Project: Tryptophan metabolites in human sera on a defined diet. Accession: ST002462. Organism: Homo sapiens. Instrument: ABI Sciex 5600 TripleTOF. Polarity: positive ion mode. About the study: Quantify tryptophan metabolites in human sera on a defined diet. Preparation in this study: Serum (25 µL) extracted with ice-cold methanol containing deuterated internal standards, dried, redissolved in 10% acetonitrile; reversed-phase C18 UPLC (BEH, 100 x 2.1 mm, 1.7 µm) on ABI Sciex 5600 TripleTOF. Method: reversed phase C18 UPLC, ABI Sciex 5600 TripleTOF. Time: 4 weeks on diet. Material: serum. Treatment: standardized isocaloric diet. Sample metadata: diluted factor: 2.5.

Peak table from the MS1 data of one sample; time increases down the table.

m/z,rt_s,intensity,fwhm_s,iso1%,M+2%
317.142,1024,1.3e2,25,-,-
311.293,1024,1.1e2,21,-,-
398.809,1024,9.0e1,25,-,-
496.395,1024,8.9e1,14,-,-
171.116,1024,8.0e1,23,-,-
115.103,1024,6.4e1,62,-,-
193.141,1024,6.3e1,14,-,-
121.039,1024,5.9e1,18,-,-
227.225,1024,5.8e1,21,-,-
181.103,1024,5.5e1,21,-,-
429.373,1026,8.3e2,14,-,-
436.394,1026,6.4e2,25,-,-
280.295,1026,6.0e2,14,-,-
429.292,1026,3.2e2,23,-,-
433.417,1026,2.4e2,21,-,-
412.007,1026,1.6e2,25,-,-
375.340,1026,9.7e1,9,-,-
316.277,1026,7.2e1,12,-,-
457.405,1026,7.0e1,18,-,-
309.313,1028,3.7e2,16,-,-
52.021,1028,3.7e2,32,-,-
351.292,1028,2.7e2,34,-,-
373.318,1028,1.2e2,16,-,-
125.105,1028,1.1e2,46,-,-
315.210,1028,1.0e2,25,-,-
405.330,1028,7.2e1,16,-,-
303.264,1028,6.6e1,9,-,-
211.193,1028,5.9e1,21,-,-
167.050,1030,3.5e2,30,-,-
291.301,1030,2.7e2,16,-,-
337.205,1030,2.3e2,14,-,-
268.135,1030,1.5e2,14,-,-
384.316,1030,1.4e2,23,-,-
193.179,1030,1.3e2,7,-,-
301.177,1030,1.2e2,23,-,-
164.159,1030,1.0e2,16,-,-
339.303,1030,9.6e1,23,-,-
226.202,1030,8.6e1,11,-,-
253.245,1030,7.6e1,21,-,-
220.204,1030,6.5e1,25,-,-
114.145,1030,5.8e1,21,-,-
197.175,1030,5.7e1,16,-,-
364.332,1030,5.3e1,14,-,-
108.090,1033,3.9e2,34,-,-
478.389,1033,3.4e2,18,-,-
305.191,1033,2.8e2,34,-,-
80.055,1033,2.8e2,30,-,-
410.810,1033,2.2e2,37,59,-
398.384,1033,1.9e2,23,-,-
136.074,1033,1.2e2,28,-,-
61.044,1033,1.2e2,28,-,-
220.136,1033,9.9e1,30,-,-
100.965,1033,8.5e1,28,-,-
90.514,1033,8.5e1,21,-,-
99.976,1033,8.1e1,28,-,-
143.973,1033,8.0e1,23,-,-
435.395,1033,7.9e1,16,-,-
92.044,1033,7.5e1,23,-,-
241.277,1033,6.7e1,21,-,-
84.966,1033,6.3e1,28,-,-
74.065,1033,5.8e1,23,-,-
96.969,1033,4.7e1,18,-,-
234.116,1033,4.4e1,16,-,-
375.334,1035,4.1e2,9,-,-
478.384,1035,3.9e2,28,-,-
394.346,1035,2.5e2,9,-,-
487.396,1035,2.3e2,9,-,-
299.174,1035,2.0e2,16,-,-
379.325,1035,1.8e2,18,-,-
300.178,1035,1.7e2,55,-,-
405.818,1035,1.5e2,16,-,-
371.404,1035,1.3e2,21,-,-
411.818,1035,1.3e2,48,-,-
349.328,1035,1.3e2,23,-,-
275.194,1035,1.2e2,9,-,-
363.337,1035,1.1e2,14,-,-
404.836,1035,1.1e2,28,-,-
296.291,1035,1.1e2,9,-,-
425.333,1035,1.0e2,23,-,-
239.262,1035,9.9e1,18,-,-
383.338,1035,9.5e1,9,-,-
355.152,1035,9.5e1,39,-,-
371.148,1035,9.4e1,25,-,-
341.344,1035,8.8e1,37,-,-
350.295,1035,8.1e1,23,-,-
273.200,1035,6.9e1,21,-,-
245.251,1035,6.3e1,18,-,-
67.033,1037,7.1e2,25,-,-
118.096,1037,1.2e2,28,-,-
395.370,1037,9.4e1,11,-,-
267.151,1037,8.3e1,23,-,-
473.413,1037,7.8e1,14,-,-
370.354,1037,7.3e1,37,-,-
319.230,1037,6.7e1,16,-,-
293.314,1037,6.7e1,11,-,-
188.072,1037,6.6e1,23,-,-
326.417,1037,5.8e1,16,-,-
215.150,1037,4.9e1,21,-,-
430.426,1040,1.9e2,18,-,-
311.328,1040,1.8e2,14,-,-
